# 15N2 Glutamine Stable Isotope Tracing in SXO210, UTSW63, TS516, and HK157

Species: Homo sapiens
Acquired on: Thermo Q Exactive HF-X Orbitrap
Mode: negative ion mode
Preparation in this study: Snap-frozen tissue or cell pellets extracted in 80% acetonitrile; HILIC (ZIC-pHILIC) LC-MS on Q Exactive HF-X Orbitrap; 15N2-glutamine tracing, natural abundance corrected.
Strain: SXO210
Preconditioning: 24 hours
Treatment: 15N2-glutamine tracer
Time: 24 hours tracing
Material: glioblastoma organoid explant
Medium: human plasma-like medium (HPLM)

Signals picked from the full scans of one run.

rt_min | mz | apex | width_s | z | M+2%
10.22 | 297.243 | 4.2e4 | 23 | - | -
10.24 | 77.040 | 3.0e5 | 50 | - | -
10.24 | 368.919 | 6.1e4 | 15 | - | -
10.24 | 224.165 | 5.1e4 | 14 | - | -
10.24 | 131.071 | 4.9e4 | 20 | - | -
10.24 | 177.040 | 4.6e4 | 10 | - | -
10.24 | 94.963 | 4.4e4 | 16 | - | -
10.26 | 611.145 | 1.6e5 | 13 | - | -
10.26 | 109.041 | 1.1e5 | 49 | - | -
10.26 | 238.108 | 7.2e4 | 8 | - | -
10.26 | 165.898 | 7.0e4 | 9 | - | -
10.26 | 258.975 | 5.7e4 | 21 | - | -
10.26 | 172.915 | 5.6e4 | 25 | - | -
10.27 | 166.018 | 1.3e5 | 32 | - | -
10.27 | 147.030 | 1.2e5 | 13 | - | -
10.27 | 124.004 | 7.6e4 | 25 | - | -
10.27 | 185.154 | 5.6e4 | 8 | - | -
10.27 | 103.957 | 4.9e4 | 21 | - | -
10.27 | 120.022 | 4.4e4 | 21 | - | -
10.27 | 89.043 | 4.3e4 | 12 | - | -
10.27 | 136.937 | 3.6e4 | 12 | - | -
10.29 | 328.984 | 6.0e4 | 51 | - | -
10.29 | 291.083 | 5.1e4 | 16 | - | -
10.29 | 275.935 | 4.5e4 | 23 | - | -
10.31 | 347.003 | 7.2e4 | 12 | - | -
10.31 | 101.026 | 6.8e4 | 16 | - | -
10.31 | 78.919 | 6.4e4 | 42 | - | -
10.31 | 136.040 | 6.3e4 | 12 | - | -
10.31 | 270.935 | 4.7e4 | 14 | - | -
10.31 | 280.903 | 4.6e4 | 9 | - | -
10.31 | 286.953 | 3.9e4 | 7 | - | -
10.33 | 188.981 | 7.9e4 | 10 | - | -
10.33 | 164.462 | 5.7e4 | 6 | - | -
10.33 | 108.022 | 5.6e4 | 49 | - | -
10.33 | 185.082 | 5.3e4 | 50 | - | -
10.33 | 263.012 | 4.7e4 | 12 | - | -
10.33 | 101.058 | 4.5e4 | 36 | - | -
10.33 | 266.151 | 3.7e4 | 13 | - | -
10.35 | 225.253 | 1.9e5 | 22 | - | -
10.35 | 138.987 | 7.7e4 | 53 | - | -
10.35 | 118.051 | 6.7e4 | 21 | - | -
10.35 | 89.026 | 5.5e4 | 13 | - | -
10.35 | 99.045 | 4.9e4 | 9 | - | -
10.35 | 400.925 | 4.2e4 | 13 | - | -
10.37 | 94.982 | 8.1e4 | 16 | - | -
10.37 | 167.537 | 7.7e4 | 16 | - | -
10.37 | 198.992 | 7.7e4 | 9 | - | -
10.37 | 80.917 | 7.1e4 | 27 | - | -
10.37 | 124.004 | 5.7e4 | 13 | - | -
10.37 | 96.971 | 5.2e4 | 36 | - | -
10.37 | 87.020 | 4.8e4 | 10 | - | -
10.37 | 155.071 | 4.4e4 | 9 | - | -
10.39 | 208.934 | 5.9e5 | 95 | - | -
10.39 | 178.973 | 1.5e5 | 13 | - | -
10.39 | 196.983 | 9.7e4 | 27 | - | -
10.39 | 163.004 | 7.6e4 | 17 | - | -
10.39 | 269.212 | 7.1e4 | 21 | - | -
10.39 | 312.172 | 4.3e4 | 17 | - | -
10.41 | 76.970 | 3.1e5 | 51 | - | -
10.41 | 246.981 | 1.8e5 | 77 | - | -
10.41 | 119.059 | 1.2e5 | 7 | - | -
10.41 | 235.953 | 9.3e4 | 13 | - | -
10.41 | 119.031 | 8.5e4 | 8 | - | -
10.41 | 538.860 | 7.5e4 | 52 | - | -
10.41 | 360.932 | 6.9e4 | 9 | - | -
10.41 | 308.997 | 5.0e4 | 13 | - | -
10.41 | 260.976 | 4.9e4 | 10 | - | -
10.41 | 358.880 | 4.5e4 | 6 | - | -
10.43 | 165.057 | 3.8e5 | 8 | - | -
10.43 | 121.055 | 3.4e5 | 17 | - | -
10.43 | 220.944 | 2.2e5 | 45 | - | -
10.43 | 80.012 | 8.2e4 | 9 | - | -
10.43 | 265.048 | 7.6e4 | 5 | - | -
10.43 | 456.857 | 6.3e4 | 13 | - | -
10.43 | 282.958 | 5.2e4 | 12 | - | -
10.43 | 173.000 | 4.8e4 | 16 | - | -
10.43 | 255.238 | 4.6e4 | 12 | - | -
10.45 | 416.962 | 1.6e5 | 59 | - | -
10.45 | 167.535 | 1.4e5 | 18 | - | -
10.45 | 185.118 | 1.1e5 | 10 | - | -
10.45 | 147.030 | 9.2e4 | 49 | - | -
10.45 | 121.021 | 8.2e4 | 18 | - | -
10.45 | 306.076 | 7.0e4 | 29 | - | -
10.45 | 252.884 | 5.1e4 | 34 | - | -
10.45 | 71.014 | 5.1e4 | 7 | - | -
10.45 | 94.963 | 5.0e4 | 70 | - | -
10.45 | 101.042 | 4.9e4 | 50 | - | -
10.47 | 262.955 | 2.0e5 | 80 | - | -
10.47 | 247.022 | 4.7e4 | 10 | - | -
10.47 | 156.030 | 3.7e4 | 14 | - | -
10.49 | 162.559 | 1.5e5 | 7 | - | -
10.49 | 168.027 | 9.5e4 | 40 | - | -
10.49 | 434.875 | 6.3e4 | 6 | - | -
10.49 | 224.165 | 5.2e4 | 7 | - | -
10.49 | 127.076 | 5.1e4 | 12 | - | -
10.49 | 139.938 | 4.5e4 | 7 | - | -
10.51 | 154.014 | 6.4e4 | 9 | - | -
10.51 | 212.835 | 5.3e4 | 70 | - | -
10.51 | 158.127 | 3.9e4 | 8 | - | -
10.52 | 158.009 | 2.8e5 | 12 | - | -
10.52 | 99.009 | 9.5e4 | 10 | - | -
10.52 | 112.051 | 5.6e4 | 21 | - | -
10.52 | 269.248 | 4.7e4 | 20 | - | -
10.52 | 239.140 | 4.4e4 | 23 | - | -
10.54 | 210.972 | 2.3e5 | 12 | - | -
10.54 | 137.996 | 1.8e5 | 147 | - | -
10.54 | 203.056 | 1.5e5 | 8 | - | -
10.54 | 88.990 | 6.4e4 | 14 | - | -
10.56 | 117.056 | 1.3e5 | 87 | - | -
10.56 | 340.930 | 4.6e4 | 6 | - | -
10.58 | 132.030 | 1.1e5 | 73 | - | -
10.58 | 238.108 | 7.8e4 | 114 | - | -
10.58 | 221.066 | 5.4e4 | 9 | - | -
10.58 | 119.026 | 4.1e4 | 16 | - | -
10.60 | 288.949 | 4.7e5 | 13 | - | -
10.60 | 165.008 | 3.0e5 | 6 | - | -
10.60 | 350.860 | 1.1e5 | 9 | - | -
10.60 | 119.032 | 1.0e5 | 14 | - | -
10.60 | 167.537 | 5.6e4 | 13 | - | -
10.60 | 209.976 | 5.4e4 | 9 | - | -
10.62 | 96.942 | 3.2e5 | 5 | - | -
10.62 | 265.148 | 3.0e5 | 21 | 1 | -
10.62 | 96.977 | 2.6e5 | 6 | - | -
10.62 | 287.953 | 1.7e5 | 12 | - | -
10.62 | 366.927 | 1.6e5 | 7 | - | -
10.62 | 94.993 | 1.3e5 | 38 | - | -
10.62 | 194.937 | 7.5e4 | 7 | - | -
10.62 | 289.949 | 7.0e4 | 9 | - | -
10.62 | 131.071 | 5.8e4 | 34 | - | -
10.62 | 115.015 | 5.6e4 | 9 | - | -
10.62 | 167.058 | 4.6e4 | 10 | - | -
10.62 | 118.051 | 4.1e4 | 8 | - | -
10.64 | 98.956 | 6.5e5 | 8 | - | -
10.64 | 272.883 | 5.8e5 | 9 | - | -
10.64 | 216.909 | 5.5e5 | 7 | - | -
10.64 | 174.937 | 5.4e5 | 7 | - | -
10.64 | 194.927 | 4.8e5 | 5 | - | -
10.64 | 118.942 | 4.0e5 | 9 | - | -
10.64 | 210.008 | 2.9e5 | 7 | - | -
10.64 | 348.903 | 2.4e5 | 6 | - | -
10.64 | 261.073 | 2.1e5 | 9 | - | -
10.64 | 276.847 | 1.8e5 | 8 | - | -
10.64 | 260.873 | 1.6e5 | 7 | - | -
10.64 | 232.883 | 1.4e5 | 8 | - | -
10.64 | 218.944 | 1.3e5 | 8 | - | -
10.64 | 298.922 | 1.3e5 | 10 | - | -
10.64 | 241.980 | 1.2e5 | 7 | - | -
10.64 | 134.916 | 1.2e5 | 9 | - | -
10.64 | 330.892 | 1.1e5 | 5 | - | -
10.64 | 282.948 | 1.1e5 | 13 | - | -
10.64 | 238.891 | 1.1e5 | 6 | - | -
10.64 | 323.037 | 8.9e4 | 13 | - | -
10.64 | 396.865 | 8.1e4 | 24 | - | -
10.64 | 292.821 | 7.9e4 | 6 | - | -
10.64 | 254.865 | 7.6e4 | 6 | - | -
10.64 | 180.981 | 7.3e4 | 10 | - | -
10.64 | 119.038 | 6.7e4 | 12 | - | -
10.64 | 358.850 | 6.5e4 | 6 | - | -
10.64 | 256.911 | 6.4e4 | 6 | - | -
10.64 | 225.062 | 6.0e4 | 28 | - | -
10.66 | 343.995 | 4.3e5 | 10 | - | -
10.66 | 200.945 | 2.6e5 | 9 | - | -
10.66 | 216.919 | 2.3e5 | 10 | - | -
10.66 | 273.883 | 1.6e5 | 9 | - | -
10.66 | 178.963 | 1.6e5 | 10 | - | -
10.66 | 97.959 | 1.3e5 | 7 | - | -
10.66 | 139.007 | 1.2e5 | 25 | - | -
10.66 | 94.982 | 6.9e4 | 6 | - | -
10.66 | 312.894 | 6.6e4 | 8 | - | -
10.66 | 121.034 | 5.7e4 | 13 | - | -
10.66 | 155.038 | 5.6e4 | 28 | - | -
10.66 | 237.091 | 5.3e4 | 36 | - | -
10.66 | 308.048 | 5.0e4 | 7 | - | -
10.68 | 170.997 | 1.0e5 | 60 | - | -
10.68 | 284.968 | 9.1e4 | 10 | - | -
10.68 | 314.896 | 7.0e4 | 7 | - | -
10.68 | 252.924 | 4.3e4 | 24 | - | -
10.70 | 79.957 | 1.3e5 | 14 | - | -
10.70 | 289.067 | 1.1e5 | 7 | - | -
10.70 | 109.942 | 9.2e4 | 12 | - | -
10.70 | 337.898 | 8.8e4 | 17 | - | -
10.70 | 123.904 | 5.9e4 | 37 | - | -
10.70 | 152.002 | 5.3e4 | 10 | - | -
10.70 | 255.238 | 4.7e4 | 14 | - | -
10.70 | 96.954 | 3.6e4 | 8 | - | -
10.74 | 187.097 | 5.9e4 | 67 | - | -
10.74 | 178.903 | 5.3e4 | 9 | - | -
10.74 | 112.040 | 5.2e4 | 58 | - | -
10.74 | 113.061 | 4.6e4 | 23 | - | -
10.74 | 358.880 | 3.8e4 | 7 | - | -
10.76 | 114.936 | 2.5e5 | 30 | - | -
10.76 | 164.035 | 6.5e4 | 32 | - | -
10.76 | 150.002 | 5.3e4 | 31 | - | -
10.77 | 210.931 | 2.5e5 | 43 | - | -
10.77 | 166.027 | 8.3e4 | 12 | - | -
10.77 | 440.883 | 6.5e4 | 32 | - | -
10.77 | 380.905 | 4.3e4 | 10 | - | -
10.77 | 163.051 | 3.6e4 | 13 | - | -
10.79 | 76.970 | 2.2e5 | 10 | - | -
10.79 | 99.009 | 8.9e4 | 14 | - | -
10.79 | 177.040 | 7.4e4 | 24 | - | -
10.79 | 456.857 | 5.9e4 | 28 | - | -
10.79 | 139.015 | 4.7e4 | 24 | - | -
10.79 | 78.919 | 3.9e4 | 24 | - | -
10.79 | 144.066 | 3.8e4 | 9 | - | -
10.81 | 281.248 | 8.6e4 | 29 | - | -
10.81 | 126.031 | 7.7e4 | 31 | - | -
10.81 | 185.155 | 5.0e4 | 21 | - | -
10.81 | 112.052 | 5.0e4 | 38 | - | -
10.81 | 538.860 | 5.0e4 | 37 | - | -
10.81 | 162.559 | 4.6e4 | 8 | - | -
10.81 | 141.056 | 4.4e4 | 12 | - | -
10.81 | 366.986 | 4.0e4 | 10 | - | -
10.83 | 165.007 | 2.4e5 | 21 | - | -
10.83 | 156.994 | 7.7e4 | 52 | - | -
10.83 | 362.906 | 5.7e4 | 18 | - | -
10.83 | 247.022 | 5.5e4 | 15 | - | -
10.83 | 87.020 | 4.7e4 | 7 | - | -
10.83 | 127.040 | 4.2e4 | 14 | - | -
10.85 | 174.962 | 7.5e4 | 20 | - | -
10.85 | 207.051 | 7.3e4 | 40 | - | -
10.85 | 80.917 | 7.1e4 | 20 | - | -
10.85 | 192.955 | 5.2e4 | 17 | - | -
10.85 | 167.539 | 5.1e4 | 34 | - | -
10.87 | 77.040 | 2.5e5 | 15 | - | -
10.87 | 165.036 | 2.0e5 | 20 | - | -
10.87 | 118.051 | 5.6e4 | 10 | - | -
10.87 | 407.902 | 4.3e4 | 17 | - | -
10.89 | 208.934 | 5.5e5 | 75 | - | -
10.89 | 121.005 | 3.4e5 | 8 | - | -
10.89 | 119.011 | 1.4e5 | 12 | - | -
10.89 | 118.969 | 5.8e4 | 16 | - | -
10.89 | 255.238 | 4.5e4 | 15 | - | -
10.89 | 352.105 | 3.9e4 | 7 | - | -
10.91 | 234.921 | 9.7e4 | 13 | - | -
10.91 | 214.969 | 7.7e4 | 15 | - | -
10.91 | 124.003 | 6.1e4 | 15 | - | -
10.91 | 203.056 | 6.1e4 | 8 | - | -
10.91 | 167.058 | 4.5e4 | 10 | - | -
10.91 | 77.823 | 4.4e4 | 87 | - | -
10.93 | 174.955 | 2.5e5 | 76 | - | -
10.93 | 418.901 | 8.7e4 | 10 | - | -
10.93 | 370.868 | 6.0e4 | 14 | - | -
10.93 | 233.155 | 4.9e4 | 36 | - | -
10.93 | 116.072 | 4.8e4 | 40 | - | -
10.93 | 172.916 | 4.7e4 | 14 | - | -
10.93 | 165.580 | 4.2e4 | 9 | - | -
10.95 | 165.002 | 2.1e5 | 10 | - | -
10.95 | 214.833 | 5.2e4 | 9 | - | -
10.95 | 349.004 | 4.9e4 | 10 | - | -
10.95 | 89.043 | 4.5e4 | 9 | - | -
10.95 | 194.909 | 3.9e4 | 10 | - | -
10.97 | 86.025 | 9.7e4 | 43 | - | -
10.97 | 101.080 | 4.8e4 | 62 | - | -
10.97 | 282.957 | 4.6e4 | 17 | - | -
10.97 | 178.903 | 3.9e4 | 13 | - | -
10.97 | 180.088 | 3.9e4 | 21 | - | -
10.99 | 192.911 | 5.1e4 | 12 | - | -
10.99 | 275.935 | 4.6e4 | 16 | - | -
11.01 | 166.025 | 2.5e5 | 8 | - | -
11.01 | 416.962 | 1.7e5 | 37 | - | -
11.01 | 94.993 | 1.5e5 | 15 | - | -
11.01 | 154.014 | 6.4e4 | 10 | - | -
11.01 | 156.030 | 6.3e4 | 8 | - | -
11.03 | 139.975 | 7.1e4 | 42 | - | -
11.03 | 322.986 | 6.1e4 | 17 | - | -
11.04 | 114.936 | 2.6e5 | 15 | - | -
11.04 | 124.040 | 1.7e5 | 178 | - | -
11.06 | 121.054 | 4.3e5 | 8 | - | -
11.06 | 155.037 | 7.6e4 | 65 | - | -
11.06 | 94.030 | 6.9e4 | 38 | - | -
11.06 | 141.048 | 5.1e4 | 72 | - | -
11.06 | 306.076 | 4.9e4 | 10 | - | -
11.06 | 256.996 | 4.5e4 | 39 | - | -
11.06 | 266.151 | 4.0e4 | 14 | - | -
11.08 | 165.007 | 2.6e5 | 20 | - | -
11.08 | 194.946 | 7.5e4 | 13 | - | -
11.08 | 302.890 | 7.2e4 | 89 | - | -
11.08 | 339.928 | 6.6e4 | 53 | - | -
11.08 | 165.897 | 6.5e4 | 54 | - | -
11.08 | 237.091 | 5.2e4 | 21 | - | -
11.08 | 87.020 | 4.2e4 | 8 | - | -
11.10 | 94.993 | 1.7e5 | 13 | - | -
11.10 | 223.020 | 1.5e5 | 18 | - | -
11.10 | 302.947 | 8.5e4 | 28 | - | -
11.10 | 154.950 | 4.2e4 | 16 | - | -
11.12 | 99.009 | 7.2e4 | 8 | - | -
11.12 | 241.217 | 6.6e4 | 34 | - | -
11.12 | 158.009 | 5.9e4 | 15 | - | -
11.12 | 191.056 | 5.3e4 | 12 | - | -
11.12 | 113.061 | 5.2e4 | 46 | - | -
11.14 | 310.902 | 1.2e5 | 32 | - | -
11.14 | 254.961 | 1.2e5 | 42 | - | -
11.14 | 121.039 | 1.1e5 | 18 | - | -
11.14 | 291.083 | 7.4e4 | 22 | - | -
11.14 | 209.934 | 6.6e4 | 59 | - | -
11.14 | 299.026 | 5.6e4 | 36 | - | -
11.14 | 164.463 | 5.2e4 | 7 | - | -
11.16 | 338.984 | 2.0e5 | 74 | - | -
11.16 | 286.912 | 1.5e5 | 58 | - | -
11.16 | 124.004 | 7.5e4 | 10 | - | -
11.16 | 134.047 | 7.5e4 | 52 | - | -
11.16 | 254.882 | 6.5e4 | 25 | - | -
11.16 | 199.134 | 5.6e4 | 16 | - | -
11.16 | 368.919 | 5.0e4 | 9 | - | -
11.16 | 494.939 | 4.8e4 | 12 | - | -
11.16 | 366.986 | 4.2e4 | 13 | - | -
11.18 | 260.976 | 5.0e4 | 9 | - | -
11.18 | 120.021 | 4.2e4 | 13 | - | -
11.20 | 78.959 | 4.0e5 | 303 | - | -
11.20 | 165.031 | 3.5e5 | 24 | - | -
11.20 | 165.027 | 3.0e5 | 21 | - | -
11.20 | 100.985 | 2.9e5 | 231 | - | -
11.20 | 129.019 | 1.8e5 | 18 | - | -
11.20 | 85.029 | 1.2e5 | 24 | - | -
11.20 | 288.909 | 6.6e4 | 57 | - | -
11.20 | 269.212 | 6.6e4 | 21 | - | -
11.20 | 224.165 | 6.4e4 | 34 | - | -
11.20 | 87.047 | 6.3e4 | 22 | - | -
11.20 | 90.010 | 5.8e4 | 28 | - | -
11.20 | 173.000 | 5.3e4 | 34 | - | -
11.20 | 168.050 | 4.6e4 | 17 | - | -
11.20 | 103.004 | 4.5e4 | 21 | - | -
11.20 | 112.015 | 4.3e4 | 9 | - | -
11.22 | 189.040 | 1.3e5 | 9 | - | -
11.22 | 185.082 | 4.6e4 | 18 | - | -
11.22 | 322.986 | 4.3e4 | 8 | - | -
11.22 | 164.461 | 4.1e4 | 9 | - | -
11.24 | 236.918 | 1.1e5 | 38 | - | -
11.24 | 235.953 | 1.0e5 | 44 | - | -
11.24 | 166.018 | 1.0e5 | 7 | - | -
11.24 | 184.938 | 7.1e4 | 51 | - | -
11.24 | 164.996 | 5.4e4 | 16 | - | -
11.24 | 248.057 | 5.4e4 | 27 | - | -
11.24 | 101.042 | 4.5e4 | 21 | - | -
11.26 | 75.009 | 4.2e5 | 289 | - | -
11.26 | 114.936 | 2.5e5 | 9 | - | -
11.26 | 166.025 | 1.9e5 | 7 | - | -
11.26 | 353.028 | 1.2e5 | 70 | - | -
11.26 | 164.994 | 8.1e4 | 14 | - | -
11.26 | 259.920 | 6.8e4 | 47 | - | -
11.26 | 194.909 | 4.7e4 | 10 | - | -
11.28 | 233.978 | 7.7e4 | 74 | - | -
11.28 | 136.040 | 6.8e4 | 31 | - | -
11.28 | 89.043 | 6.5e4 | 12 | - | -
11.28 | 328.984 | 6.2e4 | 39 | - | -
11.28 | 407.902 | 6.1e4 | 12 | - | -
11.28 | 312.172 | 6.0e4 | 40 | - | -
11.28 | 124.004 | 5.8e4 | 8 | - | -
11.28 | 125.024 | 4.8e4 | 14 | - | -
11.28 | 305.023 | 4.6e4 | 10 | - | -
11.28 | 131.082 | 4.2e4 | 8 | - | -
11.30 | 99.009 | 1.1e5 | 9 | - | -
11.30 | 127.897 | 8.7e4 | 21 | - | -
11.30 | 247.022 | 7.6e4 | 6 | - | -
11.30 | 234.921 | 6.8e4 | 36 | - | -
11.30 | 177.040 | 6.3e4 | 15 | - | -
11.30 | 158.127 | 6.1e4 | 9 | - | -
11.30 | 99.045 | 4.4e4 | 16 | - | -
11.31 | 262.955 | 1.9e5 | 104 | - | -
11.31 | 185.111 | 7.3e4 | 9 | - | -
11.31 | 174.962 | 7.0e4 | 29 | - | -
11.31 | 166.026 | 7.0e4 | 9 | - | -
11.31 | 281.248 | 6.0e4 | 39 | - | -
11.31 | 127.040 | 5.5e4 | 36 | - | -
11.31 | 173.082 | 4.9e4 | 9 | - | -
11.31 | 154.014 | 3.7e4 | 10 | - | -
11.33 | 155.004 | 2.5e5 | 12 | - | -
11.33 | 280.957 | 7.3e4 | 53 | - | -
11.33 | 200.912 | 6.2e4 | 36 | - | -
11.33 | 261.073 | 5.9e4 | 15 | - | -
11.33 | 103.957 | 4.8e4 | 24 | - | -
11.33 | 162.020 | 4.1e4 | 8 | - | -
11.33 | 146.046 | 3.8e4 | 27 | - | -
11.35 | 156.895 | 4.1e5 | 12 | - | -
11.35 | 175.024 | 2.9e5 | 9 | - | -
11.35 | 317.848 | 1.5e5 | 13 | - | -
11.35 | 121.026 | 1.4e5 | 9 | - | -
11.35 | 96.977 | 9.6e4 | 12 | - | -
11.35 | 204.904 | 6.7e4 | 6 | - | -
11.35 | 340.203 | 4.4e4 | 12 | - | -
11.37 | 239.871 | 6.4e5 | 12 | 1 | 12
11.37 | 316.847 | 2.8e5 | 10 | - | -
11.37 | 312.849 | 2.6e5 | 9 | - | -
11.37 | 94.993 | 1.8e5 | 22 | - | -
11.37 | 314.848 | 1.7e5 | 10 | - | -
11.37 | 213.186 | 5.0e4 | 16 | - | -
11.39 | 160.893 | 5.9e5 | 10 | - | -
11.39 | 242.872 | 5.8e5 | 13 | - | -
11.39 | 236.870 | 5.5e5 | 13 | 1 | -
11.39 | 159.894 | 4.2e5 | 10 | - | -
11.39 | 318.848 | 3.6e5 | 12 | - | -
11.39 | 161.894 | 2.9e5 | 10 | - | -
11.39 | 164.895 | 2.9e5 | 10 | - | -
11.39 | 315.848 | 2.5e5 | 10 | - | -
11.39 | 158.893 | 2.4e5 | 12 | - | -
11.39 | 165.035 | 2.1e5 | 6 | - | -
11.39 | 320.850 | 1.4e5 | 9 | - | -
11.39 | 124.004 | 7.8e4 | 17 | - | -
11.39 | 300.490 | 6.0e4 | 14 | - | -
